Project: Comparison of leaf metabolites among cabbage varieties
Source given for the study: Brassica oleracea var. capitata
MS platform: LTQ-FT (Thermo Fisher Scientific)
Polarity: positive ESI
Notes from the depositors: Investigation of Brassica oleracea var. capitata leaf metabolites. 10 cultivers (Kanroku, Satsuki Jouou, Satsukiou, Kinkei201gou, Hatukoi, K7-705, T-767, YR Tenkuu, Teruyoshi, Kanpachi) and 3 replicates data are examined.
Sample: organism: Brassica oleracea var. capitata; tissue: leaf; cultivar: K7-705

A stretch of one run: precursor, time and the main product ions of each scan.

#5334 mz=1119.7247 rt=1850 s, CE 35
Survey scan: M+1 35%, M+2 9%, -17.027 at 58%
413.370: 16, 524.275: 46, 676.046: 29, 698.540: 100, 774.296: 26, 817.382: 31, 913.606: 26, 914.442: 23, 935.729: 36, 1013.492: 38, 1035.863: 37, 1082.958: 31, 1089.988: 35, 1091.206: 42, 1101.261: 63

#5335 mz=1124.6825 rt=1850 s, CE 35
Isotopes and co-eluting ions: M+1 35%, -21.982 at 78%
994.540: 8, 995.603: 8, 1038.711: 3, 1065.619: 88, 1066.607: 100, 1095.654: 3, 1096.738: 3, 1105.692: 21, 1106.661: 22

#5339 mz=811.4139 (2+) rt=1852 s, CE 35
666.228: 11, 667.109: 3, 680.159: 42, 680.982: 12, 722.737: 11, 723.481: 4, 727.651: 4, 728.483: 3, 736.310: 20, 737.020: 100, 788.308: 18, 789.112: 4, 793.245: 5, 794.036: 9, 802.073: 6, 1065.573: 5, 1066.572: 6, 1164.486: 9, 1165.596: 17, 1166.594: 6, 1221.568: 3, 1222.604: 7

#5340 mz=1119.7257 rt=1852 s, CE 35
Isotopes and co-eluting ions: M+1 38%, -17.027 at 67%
658.473: 18, 778.983: 36, 789.274: 30, 864.388: 40, 877.329: 47, 956.688: 23, 962.194: 40, 972.419: 10, 1065.395: 11, 1092.495: 13, 1101.157: 100

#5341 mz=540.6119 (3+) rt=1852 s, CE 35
275.060: 15, 327.275: 100, 360.219: 22, 374.218: 13, 411.219: 47, 448.434: 9, 469.442: 28, 478.275: 39, 483.883: 16, 495.516: 55, 505.872: 53, 509.269: 34, 510.199: 72, 583.458: 35, 736.355: 41

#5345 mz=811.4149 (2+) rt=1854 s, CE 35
308.196: 4, 665.832: 5, 666.506: 13, 680.180: 44, 680.952: 17, 722.796: 12, 723.520: 4, 727.850: 4, 736.322: 16, 737.011: 100, 737.885: 7, 788.300: 18, 788.949: 7, 793.713: 11, 802.111: 7, 1066.554: 7, 1164.574: 9, 1165.579: 15, 1166.552: 6, 1221.708: 4, 1222.489: 8

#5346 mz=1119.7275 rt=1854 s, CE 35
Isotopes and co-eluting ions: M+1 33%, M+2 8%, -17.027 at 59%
680.389: 10, 768.184: 47, 780.065: 16, 813.010: 35, 963.602: 42, 1008.936: 25, 1061.312: 14, 1069.416: 26, 1073.460: 100, 1101.572: 62

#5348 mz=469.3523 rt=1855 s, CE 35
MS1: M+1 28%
167.092: 14, 209.154: 25, 213.151: 20, 231.153: 21, 286.995: 13, 301.296: 28, 307.068: 30, 317.221: 20, 325.161: 19, 335.296: 42, 338.167: 42, 349.385: 29, 351.161: 35, 352.364: 66, 369.194: 31, 382.445: 14, 389.249: 26, 397.459: 14, 404.022: 15, 413.332: 29, 419.488: 40, 420.370: 19, 423.060: 48, 425.066: 16, 433.246: 58, 436.489: 44, 451.246: 100, 452.293: 59

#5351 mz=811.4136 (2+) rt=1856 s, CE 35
666.160: 13, 667.001: 4, 680.338: 59, 723.060: 12, 727.779: 5, 728.482: 4, 736.763: 100, 737.506: 35, 788.293: 15, 789.065: 9, 793.658: 9, 802.209: 5, 995.484: 5, 1065.408: 4, 1066.492: 10, 1164.549: 9, 1165.535: 14, 1166.622: 5, 1221.687: 4, 1222.595: 8, 1223.577: 4

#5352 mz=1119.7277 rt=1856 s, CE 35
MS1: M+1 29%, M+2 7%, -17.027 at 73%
403.996: 45, 781.446: 100, 862.265: 29, 899.421: 39, 910.630: 34, 957.508: 34, 987.568: 57, 1023.340: 28, 1033.606: 18, 1073.732: 41, 1089.830: 49

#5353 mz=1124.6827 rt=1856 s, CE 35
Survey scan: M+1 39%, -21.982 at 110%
994.586: 4, 995.599: 6, 1038.669: 4, 1065.670: 57, 1066.616: 100, 1096.774: 4, 1105.684: 14, 1106.672: 25

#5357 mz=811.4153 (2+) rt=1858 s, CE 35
308.287: 4, 666.078: 14, 666.752: 5, 680.126: 69, 681.042: 15, 722.630: 21, 723.589: 5, 727.925: 8, 736.351: 73, 737.007: 100, 738.027: 3, 787.876: 10, 788.518: 19, 793.194: 8, 793.911: 7, 801.878: 8, 994.356: 4, 995.477: 4, 1065.438: 9, 1066.501: 9, 1164.548: 20, 1165.605: 16, 1166.638: 6, 1221.547: 7, 1222.596: 9
